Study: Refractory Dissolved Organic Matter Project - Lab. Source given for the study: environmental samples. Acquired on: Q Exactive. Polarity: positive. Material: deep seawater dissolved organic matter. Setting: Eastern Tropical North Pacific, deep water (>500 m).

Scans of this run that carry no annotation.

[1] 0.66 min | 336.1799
strong (>30%): 336.1795 336.2159
medium (5-30%): 336.1436
weak (<5%): 335.1617 335.1956

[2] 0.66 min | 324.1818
strong (>30%): 324.1814
weak (<5%): 124.1117 130.0860 264.1230 292.1386 306.0912 306.1338 306.1695 307.1277

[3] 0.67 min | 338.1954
strong (>30%): 338.1968
weak (<5%): 306.1553 320.1153 320.1524 320.1924 321.1458

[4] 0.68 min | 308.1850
strong (>30%): 308.1862
weak (<5%): 262.1052 276.1190 276.1439 290.0992 290.1382 290.1777

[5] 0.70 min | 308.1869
strong (>30%): 308.1860
weak (<5%): 258.1332 262.1071 276.1444 290.1026

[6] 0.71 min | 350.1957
strong (>30%): 350.1977
weak (<5%): 286.1100 304.1255 318.1404 332.1145 332.1595 332.1852 333.1438

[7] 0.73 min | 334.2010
strong (>30%): 334.2020
weak (<5%): 316.0848 316.1185 316.1599 316.1937 317.1143

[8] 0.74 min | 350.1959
strong (>30%): 350.1961
weak (<5%): 149.1896 229.8806 286.0720 286.1085 290.1071 304.1190 305.1128 305.1471 318.0974 318.1368 332.1149 332.1506 332.1854 333.1071 333.1458

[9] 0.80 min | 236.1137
strong (>30%): 58.9086 59.9155 59.9493 87.9874 94.9898 156.2021 159.1264 165.0904 204.1235 212.9121 218.0798 218.1007 218.1175 233.9311

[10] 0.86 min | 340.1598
strong (>30%): 146.0807 290.1227 308.1331 322.1493
medium (5-30%): 114.0545 132.0649 160.0963 206.1021 240.0864 258.0954 272.1125 276.1066 294.0932 304.1381 322.0988
weak (<5%): 87.0437 180.0647 188.0909

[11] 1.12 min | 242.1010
strong (>30%): 242.0992
weak (<5%): 56.8921 74.9353 137.9570 182.0804 210.0735 214.0882 224.0908

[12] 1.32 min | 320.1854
strong (>30%): 320.1877
weak (<5%): 162.8740 232.0973 246.1128 248.0939 258.1138 274.1095 275.1031 276.1364 292.1277 302.0692 302.1110 302.1424 303.0982 303.1350 310.0627

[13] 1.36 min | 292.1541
strong (>30%): 292.1551
weak (<5%): 116.0701 130.0857 135.9399 154.0858 164.0683 232.0965 242.1020 246.0757 246.1125 247.1074 248.1285 248.1632 260.1487 264.0847 264.1242 274.1081 275.1037

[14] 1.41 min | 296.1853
strong (>30%): 296.1874
weak (<5%): 204.1016 222.0758 236.0925 236.1287 250.1094 260.0921 264.0887 268.1187 278.0989 278.1414 278.1759

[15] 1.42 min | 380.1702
strong (>30%): 335.1228 363.1173 363.1567
medium (5-30%): 274.1054 275.0992 303.0971 307.1260 317.1116 318.0966 319.1259 321.1083 336.1064 339.1187 345.1042 349.0999 349.1608 363.0766 364.1032

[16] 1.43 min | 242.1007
strong (>30%): 242.0980
weak (<5%): 131.0435 154.1828 166.9306 170.0937 182.0798 183.0752 206.0812 210.0738 214.0854 214.1231 224.0891 224.1626 225.0929

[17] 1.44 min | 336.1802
strong (>30%): 336.1796
weak (<5%): 115.1198 180.1003 272.0908 276.0882 290.1031 290.1440 291.0950 291.1330 292.1185 292.1640 294.1041 308.1128 318.0983 318.1365 318.1732 319.0919 319.1261

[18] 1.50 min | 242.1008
strong (>30%): 242.0993
weak (<5%): 70.0789 79.1137 87.0195 90.9101 95.0579 116.0884 154.0852 183.0757 183.1008 209.2193 210.1107 214.0842 214.1214 214.2151 217.0253 224.1633 231.1023

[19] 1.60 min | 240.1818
strong (>30%): 59.9363 89.0595 133.0858 166.0860 180.1016 194.0806 194.1170 195.1226 208.0600 212.1083 222.0749 222.1129 222.1488
medium (5-30%): 107.9742 142.1444

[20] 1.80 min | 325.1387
strong (>30%): 325.1425
medium (5-30%): 279.1354 307.0963 307.1307
weak (<5%): 261.1237 262.1087 265.1205 279.0990 279.1712 280.1185 280.1564 289.1201 290.1049 293.1155 293.1491 297.1134 307.1690 308.1097

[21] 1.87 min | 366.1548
strong (>30%): 307.1279 321.1070 321.1437 349.1096 349.1389
medium (5-30%): 277.1182 293.1111 303.0962 303.1323 304.1168 305.1486 307.0916 322.1264 331.0913 331.1282 335.0868 335.1227 350.1228

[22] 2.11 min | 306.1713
strong (>30%): 306.1706
weak (<5%): 130.0858 216.1018 218.1180 232.0966 244.0974 245.1279 246.0767 246.1136 260.0891 260.1494 261.1239 274.1071 278.1023 278.1438 288.0892 288.1265 289.1195

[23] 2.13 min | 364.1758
strong (>30%): 347.1226 364.1762
medium (5-30%): 291.1332 301.1140 304.1167 305.1108 319.0902 319.1272 319.1642 320.1107 321.1432 329.1103 333.1066 333.1438 337.1401 347.0857 347.1599 348.1058

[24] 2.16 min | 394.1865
strong (>30%): 349.1410 363.1206 377.1361
medium (5-30%): 317.1140 321.1081 321.1461 331.1274 332.1086 333.1453 335.1252 345.1060 349.1026 350.1206 351.1562 359.1244 377.0959 377.1730 378.1158

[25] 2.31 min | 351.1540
strong (>30%): 351.1582
medium (5-30%): 305.1146 333.1100 333.1469
weak (<5%): 277.1190 287.1039 288.1232 291.0975 291.1332 305.1505 307.1304 315.1333 319.0944 319.1308 323.1278 333.1833 334.0939 334.1325

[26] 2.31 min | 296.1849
strong (>30%): 296.1868
weak (<5%): 208.0974 222.1128 232.0974 234.1127 236.0898 236.1287 250.1050 250.1445 251.1412 260.0930 260.1293 264.0837 264.1211 278.0990 278.1401 278.1758 279.1344

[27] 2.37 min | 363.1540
strong (>30%): 363.1578
medium (5-30%): 317.1142 345.1083 345.1462
weak (<5%): 273.1235 289.1175 301.1154 303.0983 303.1356 317.1511 318.1371 319.1302 319.1678 331.0936 331.1310 335.1258 335.1619 345.1835

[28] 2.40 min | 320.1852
strong (>30%): 320.1881
weak (<5%): 130.0863 232.0984 246.1142 261.1232 274.1055 274.1482 275.1407 276.1629 292.1210 302.1006 302.1434 302.1778 303.0998 303.1360

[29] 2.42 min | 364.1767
strong (>30%): 364.1780
medium (5-30%): 346.1349
weak (<5%): 286.1046 300.1261 303.1313 304.1243 318.0967 318.1389 319.1299 320.1932 328.1227 332.1212 336.1100 336.1511 346.0944 346.1708 347.1252 347.1613

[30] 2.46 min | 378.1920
strong (>30%): 378.1932
medium (5-30%): 333.1462 361.1417
weak (<5%): 301.1187 305.1151 319.1298 329.1135 333.1086 334.1248 335.1241 335.1624 343.1296 347.1258 347.1619 351.1582 361.1029 361.1775 362.1299

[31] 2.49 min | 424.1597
strong (>30%): 347.1231 361.1398 365.1370 375.1208 379.1528 389.1346 393.1285 407.1453
medium (5-30%): 333.1084 351.1217 361.1028 362.1255 363.1570 365.0986 379.1160 407.1087 407.1852 408.1308

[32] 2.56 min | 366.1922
strong (>30%): 366.1925
medium (5-30%): 321.1447 335.1248 349.1404
weak (<5%): 289.1176 293.1136 303.1301 305.1503 307.1287 317.1129 321.1089 322.1290 323.1573 331.1289 335.0877 349.1035 349.1782 350.1186

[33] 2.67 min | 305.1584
strong (>30%): 305.1555
weak (<5%): 244.1337 245.0926 245.1318 259.1071 259.1474 260.1296 261.1239 273.0872 273.1222 277.1197 287.0665 287.1037 287.1376 288.0879 288.1211

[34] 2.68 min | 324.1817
strong (>30%): 324.1816
medium (5-30%): 262.1064 265.1191 279.1346 280.1171 293.1143 307.1297 307.1678 308.1119
weak (<5%): 261.1249 263.1395 264.1225 275.1021 279.1018 281.1470 289.1183 290.1005 293.1505

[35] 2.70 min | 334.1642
strong (>30%): 334.1648
weak (<5%): 246.1119 256.0963 260.1275 274.1027 288.1239 289.1174 289.1528 302.1003 302.1441 306.1313 316.0824 316.1199 316.1557 317.1180 317.1426

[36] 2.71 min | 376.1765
strong (>30%): 376.1747
weak (<5%): 194.0802 235.1073 327.1558 344.1211 344.1850 348.1476 358.1352 358.1698 359.1643

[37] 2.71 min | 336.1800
strong (>30%): 336.1806
medium (5-30%): 277.1176 291.1333 305.1132 319.1289 319.1662 320.1129
weak (<5%): 247.1436 259.1107 263.1019 287.1015 292.1166 293.1496 301.1168 305.0772 305.1493 309.1455 319.0933

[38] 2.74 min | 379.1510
strong (>30%): 379.1523
medium (5-30%): 360.1500 361.1415
weak (<5%): 316.1569 319.1268 333.1479 335.1628 346.1696 347.1264 347.1626 360.1085 360.1828 361.1801

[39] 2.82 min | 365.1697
strong (>30%): 365.1712
weak (<5%): 305.1136 332.1519 333.1444 346.1650 347.1239 347.1609

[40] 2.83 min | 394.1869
strong (>30%): 394.1819
medium (5-30%): 377.1361 377.1708
weak (<5%): 117.0514 137.9928 164.0701 186.1331 302.1385 321.1111 331.1288 334.1329 335.1271 356.3640 362.1647 363.1220 363.1587 376.1408 377.2122

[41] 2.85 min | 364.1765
strong (>30%): 364.1766
weak (<5%): 319.1321 333.1083 333.1455 346.1673 347.1236 347.1607

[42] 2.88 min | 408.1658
strong (>30%): 408.1667
medium (5-30%): 349.1415 377.1347 377.1732 391.1462 391.1875

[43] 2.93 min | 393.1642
strong (>30%): 393.1686
medium (5-30%): 375.1578
weak (<5%): 333.1473 347.1628 361.1433 375.1202

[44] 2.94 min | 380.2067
strong (>30%): 380.2093
weak (<5%): 321.1485 334.1315 348.1513 349.1416 362.1277 362.1581 362.1986 363.1587

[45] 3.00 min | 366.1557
strong (>30%): 366.1598
medium (5-30%): 293.1481 305.1505 307.1287 321.1453 334.1346 335.1233 335.1617 348.1439 348.1819 349.1425 349.1742

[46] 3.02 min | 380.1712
strong (>30%): 380.1752
medium (5-30%): 349.1401 362.1641 363.1579

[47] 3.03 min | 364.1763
strong (>30%): 364.1754
weak (<5%): 194.1171 256.7131 332.1145 346.1637

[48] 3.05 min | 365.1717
strong (>30%): 365.1730
weak (<5%): 194.1171 333.1406 347.1240 347.1616

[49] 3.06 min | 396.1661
strong (>30%): 221.0909 319.1301 323.1237 336.1434 337.1426 351.1566 365.1355 365.1727 378.1591 378.1926 379.1517 379.1907
medium (5-30%): 140.0781 223.1426 302.6897 322.9253 360.1407 361.7940

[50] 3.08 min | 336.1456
strong (>30%): 336.1436
medium (5-30%): 277.1177 291.1333 305.1137 305.1494 319.1294 319.1660

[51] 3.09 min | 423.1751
strong (>30%): 56.0722 78.0490 212.0136 247.8741 305.0137 310.3218 313.9875 315.0966 317.1565 328.0334 329.0027 363.1184 377.1699 390.1552 391.1553 405.1644 405.2077 407.0672

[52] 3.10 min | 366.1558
strong (>30%): 366.1585
medium (5-30%): 349.1407 349.1777

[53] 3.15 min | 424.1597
strong (>30%): 67.0968 81.1141 125.0222 152.8458 185.1741 286.7597 364.1367 364.1772 365.1763 366.3804 374.1580 378.1536 381.1613 381.2049 388.1336 392.1767 393.1686 407.1814

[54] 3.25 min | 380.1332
strong (>30%): 380.2083
medium (5-30%): 380.1726 380.2431

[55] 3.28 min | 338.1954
strong (>30%): 338.1975
medium (5-30%): 307.1284 321.1469
weak (<5%): 279.1352

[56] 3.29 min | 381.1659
strong (>30%): 380.2079 381.2078
medium (5-30%): 380.1743 380.2529 381.1674 381.2448
weak (<5%): 381.1156

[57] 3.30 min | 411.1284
strong (>30%): 106.8721 316.1555 338.1581 338.1960 352.1378 376.1433 379.1530 380.1695 393.1666 394.1845 394.2274
medium (5-30%): 128.0722 201.1929 234.0714 238.1063 259.1172 320.9389 348.1423

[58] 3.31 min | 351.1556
strong (>30%): 351.1561
medium (5-30%): 333.1462
weak (<5%): 319.1289

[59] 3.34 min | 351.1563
strong (>30%): 351.1562
weak (<5%): 319.1301

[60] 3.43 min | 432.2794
strong (>30%): 414.1984

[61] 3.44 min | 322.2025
strong (>30%): 322.2025
weak (<5%): 234.1119 244.0949 248.0895 248.1288 262.1051 276.1237 276.1581 290.0979 290.1369 294.1327 304.0847 304.1196 304.1565 304.1918 305.1505

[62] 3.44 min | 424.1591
strong (>30%): 51.9203 56.0773 57.9421 62.0397 62.9784 82.0950 139.9145 159.8304 213.7838 251.7853 411.7426

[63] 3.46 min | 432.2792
strong (>30%): 414.1976

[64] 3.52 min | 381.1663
strong (>30%): 381.2046
medium (5-30%): 381.1134 381.1637 381.2393

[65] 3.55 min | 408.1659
strong (>30%): 317.1133 335.1230 349.1421 359.1204 363.1568 377.1308 377.1696 391.1515 391.1888

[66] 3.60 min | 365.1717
strong (>30%): 365.1722
medium (5-30%): 333.1450 347.1237 347.1622

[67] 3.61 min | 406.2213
strong (>30%): 333.1468 347.1248 347.1598 361.1377 361.1776 375.1201 375.1545 389.1309 389.1723 406.2260
medium (5-30%): 301.1142 333.1087 343.1241 343.1650 357.1070 357.1461 362.1622 371.1620

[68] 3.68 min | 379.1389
strong (>30%): 319.1271 333.1410 347.1232 347.1609 361.1390 361.1757

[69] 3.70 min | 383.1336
strong (>30%): 293.7866 305.1475 309.1475 323.1277 323.1594 324.1451 351.1540 352.0963 352.1403 355.1259 355.1663 365.1720 366.1938
medium (5-30%): 182.1176 272.8329 310.1642 366.1574 366.2313

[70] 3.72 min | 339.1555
strong (>30%): 339.1573
medium (5-30%): 279.1334 307.1317 321.1467
weak (<5%): 265.1180 293.1514 294.1347 307.1672 321.1850

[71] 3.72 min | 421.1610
strong (>30%): 421.1547
medium (5-30%): 389.1319 389.1702 403.1481 403.1913
weak (<5%): 149.8392 184.9015 187.0600 225.8120 252.1168 252.2146 310.0234 343.1274 347.1248 359.1455 361.1392 361.1751 377.1656

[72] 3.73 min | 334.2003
strong (>30%): 334.2027
weak (<5%): 302.1422 302.1781 316.1562

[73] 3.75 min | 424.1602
strong (>30%): 60.9979 76.9672 153.0387 180.9376 298.7170 301.1424 311.7574 351.1585 365.1362 379.1530 393.1314 393.1709 407.1465 407.1868
medium (5-30%): 53.0819 80.0273 199.0400 243.7789

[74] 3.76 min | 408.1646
strong (>30%): 331.1275 349.1387 363.1547 377.1336 377.1713 391.1493 391.1884
medium (5-30%): 317.1094 317.1461 335.1225 345.1014 345.1422 346.1281 348.1440 359.1222 359.1599 364.1390 373.1371
